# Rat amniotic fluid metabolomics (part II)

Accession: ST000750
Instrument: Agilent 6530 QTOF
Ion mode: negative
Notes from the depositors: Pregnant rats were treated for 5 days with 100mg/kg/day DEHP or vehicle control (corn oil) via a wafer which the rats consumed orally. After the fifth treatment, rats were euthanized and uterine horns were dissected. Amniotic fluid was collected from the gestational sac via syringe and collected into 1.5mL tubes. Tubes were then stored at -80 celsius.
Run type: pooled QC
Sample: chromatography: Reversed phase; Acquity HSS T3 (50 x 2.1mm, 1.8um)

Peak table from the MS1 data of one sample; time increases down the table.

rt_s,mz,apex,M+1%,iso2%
1395,377.267,5.6e3,24,-
1395,482.234,5.1e3,41,-
1395,457.217,4.8e3,28,55
1395,345.257,3.6e3,-,-
1395,438.207,3.2e3,-,-
1395,439.234,2.6e3,-,-
1395,447.183,2.0e3,-,-
1395,449.180,1.5e3,-,-
1395,746.516,1.5e3,-,-
1396,691.499,5.5e3,56,-
1396,411.383,4.3e3,33,-
1396,447.350,4.1e3,36,35
1396,523.432,3.4e3,33,-
1396,453.393,3.4e3,29,-
1396,856.528,3.0e3,57,-
1396,934.543,3.0e3,57,-
1396,778.502,2.5e3,-,-
1396,478.397,1.9e3,-,-
1396,832.528,5.4e3,48,-
1396,515.409,4.5e3,32,-
1396,379.270,2.3e3,-,-
1396,567.464,1.9e3,32,-
1397,503.411,9.9e3,40,-
1397,972.515,1.8e3,57,-
1397,834.538,4.2e3,-,-
1397,624.425,2.0e3,-,-
1397,613.399,1.6e3,-,-
1398,435.349,5.4e3,28,-
1398,323.295,4.9e3,25,-
1398,391.288,2.5e3,24,25
1398,589.451,1.7e3,-,-
1398,953.535,1.6e3,-,-
1398,858.544,3.2e3,-,-
1398,634.443,2.1e3,46,-
1399,129.936,4.8e3,-,-
1399,173.926,5.4e3,-,-
1399,163.898,4.2e3,-,-
1399,119.908,3.3e3,-,-
1399,165.895,1.6e3,-,-
1400,912.558,3.5e3,55,-
1400,690.413,2.0e3,-,-
1400,676.411,1.6e3,-,-
1400,780.512,1.6e3,41,-
1400,707.485,2.1e3,50,70
1400,785.508,2.1e3,48,-
1400,425.400,2.0e3,-,-
1400,859.548,2.0e3,-,-
1401,802.560,2.4e3,-,-
1401,936.557,2.3e3,51,30
1401,591.402,9.2e3,-,-
1401,878.586,5.7e3,43,21
1401,493.386,3.4e3,33,-
1402,335.296,6.2e3,22,-
1402,597.470,2.0e3,-,-
1402,615.445,1.9e3,36,-
1402,297.280,7.9e3,23,-
1402,762.509,4.3e3,-,-
1402,579.498,4.0e3,43,-
1402,411.348,2.0e3,-,-
1403,385.310,2.3e3,-,-
1403,565.447,2.2e3,44,-
1403,675.458,1.9e3,-,-
1403,549.452,1.1e4,38,-
1403,870.575,3.5e3,-,-
1403,738.508,3.2e3,57,-
1403,826.559,2.6e3,52,-
1403,835.540,2.6e3,-,-
1403,665.449,2.5e3,55,50
1403,479.410,2.4e3,45,-
1403,304.914,1.5e3,-,-
1404,583.377,7.3e3,46,45
1404,555.463,4.1e3,40,-
1404,279.232,2.5e3,-,-
1404,552.469,1.8e3,-,-
1404,910.544,4.7e3,56,-
1404,594.414,4.6e3,-,-
1404,530.429,3.4e3,-,-
1404,677.401,2.4e3,-,-
1404,833.534,2.2e3,-,-
1404,978.528,1.5e3,63,-
1405,134.890,4.2e3,-,-
1405,587.411,2.1e3,41,-
1405,703.422,1.5e3,-,-
1405,705.517,3.2e3,43,-
1406,904.601,6.0e3,57,21
1406,894.573,5.9e3,53,48
1406,519.405,3.1e3,38,-
1406,858.566,2.7e3,54,-
1406,561.380,2.6e3,36,-
1407,605.407,6.1e3,42,-
1407,641.453,3.1e3,40,50
1407,433.368,2.7e3,39,28
1407,101.024,2.1e3,-,-
1407,673.395,1.7e3,-,-
1407,651.481,1.9e3,40,-
1407,569.474,1.7e3,41,-
1408,627.404,3.5e3,35,54
1408,597.454,3.0e3,42,-
1408,637.430,3.4e3,47,39
1408,702.418,2.2e3,-,-
1409,529.426,7.3e3,-,-
1409,828.573,2.9e3,59,-
1409,248.964,2.3e3,-,-
1409,748.513,1.9e3,50,51
1409,567.460,1.8e3,47,-
1409,706.500,2.9e3,-,-
1409,716.529,2.3e3,-,-
1409,802.483,1.9e3,69,-
1409,523.431,1.7e3,-,-
1409,708.494,1.5e3,-,-
1410,591.461,3.4e3,46,-
1410,595.484,1.9e3,53,-
1410,852.572,1.9e3,67,-
1410,361.309,1.5e3,-,-
1410,255.233,7.8e3,-,-
1410,242.943,4.0e3,-,-
1410,164.926,2.7e3,-,-
1411,505.425,4.1e3,43,13
1411,761.544,3.4e3,-,-
1411,102.938,2.8e3,-,-
1411,701.489,1.7e3,-,-
1411,892.590,1.5e3,-,-
1411,555.442,8.1e3,42,11
1411,691.465,2.4e3,-,-
1411,758.535,2.0e3,54,-
1411,610.444,1.9e3,-,-
1411,762.534,1.7e3,59,-
1412,836.556,7.9e3,51,47
1412,914.577,7.9e3,52,21
1412,437.363,7.1e3,26,-
1412,731.532,3.0e3,-,-
1412,497.340,2.5e3,-,-
1412,982.559,2.2e3,62,42
1412,589.435,2.2e3,-,-
1412,829.562,1.7e3,-,-
1412,914.571,7.2e3,57,22
1412,915.576,3.6e3,45,-
1412,976.541,3.0e3,60,27
1412,854.591,2.8e3,-,-
1412,904.546,1.7e3,57,52
1412,256.236,1.6e3,-,-
1412,778.565,1.6e3,59,-
1412,932.532,1.6e3,73,34
1413,138.895,1.8e3,-,-
1413,551.464,5.0e3,53,-
1413,593.475,2.8e3,-,-
1413,481.329,2.4e3,44,55
1413,131.047,2.3e3,-,-
1413,769.543,1.5e3,77,-
1414,325.308,1.7e3,-,-
1414,542.435,1.6e3,-,-
1414,894.586,6.4e3,55,-
1414,636.460,2.9e3,48,-
1414,607.423,2.7e3,39,-
1414,425.363,2.2e3,-,-
1414,665.453,1.8e3,-,-
1415,732.522,3.3e3,42,41
1415,860.556,2.5e3,-,-
1415,742.547,7.0e3,58,14
1415,484.250,5.4e3,36,-
1415,379.276,4.0e3,-,-
1415,459.226,3.8e3,26,38
1415,440.223,2.2e3,-,-
1415,498.230,1.6e3,-,-
1415,493.362,1.5e3,-,-
1415,715.470,1.5e3,-,-
1416,849.494,6.6e3,51,17
1416,855.514,4.2e3,55,21
1416,805.482,3.8e3,-,-
1416,806.513,3.3e3,57,-
1416,651.484,3.2e3,-,-
1416,766.535,2.3e3,-,-
1416,725.502,2.2e3,45,34
1416,764.524,5.4e3,46,-
1416,917.481,4.0e3,52,-
1416,777.495,3.3e3,-,-
1416,918.483,1.9e3,-,-
1416,492.362,1.8e3,-,-
1416,985.469,1.8e3,57,24
1417,778.510,1.5e3,-,-
1417,779.499,1.5e3,60,-
1417,387.326,3.2e3,27,-
1417,956.975,1.6e3,-,-
1418,531.441,4.0e3,40,-
1418,938.573,2.4e3,58,-
1418,138.895,2.0e3,-,-
1419,134.887,3.4e3,-,-
1419,481.331,2.0e3,-,-
1419,227.201,1.9e3,-,-
1419,510.266,1.7e3,40,-
1419,597.449,1.6e3,-,-
1420,872.600,8.9e3,50,-
1420,722.505,3.6e3,42,-
1420,704.441,2.7e3,-,-
1420,863.565,2.0e3,57,-
1420,652.464,2.0e3,-,-
1420,569.477,1.6e3,-,-
1421,730.548,4.0e3,60,-
1421,943.497,3.5e3,-,-
1421,583.353,1.6e3,42,48
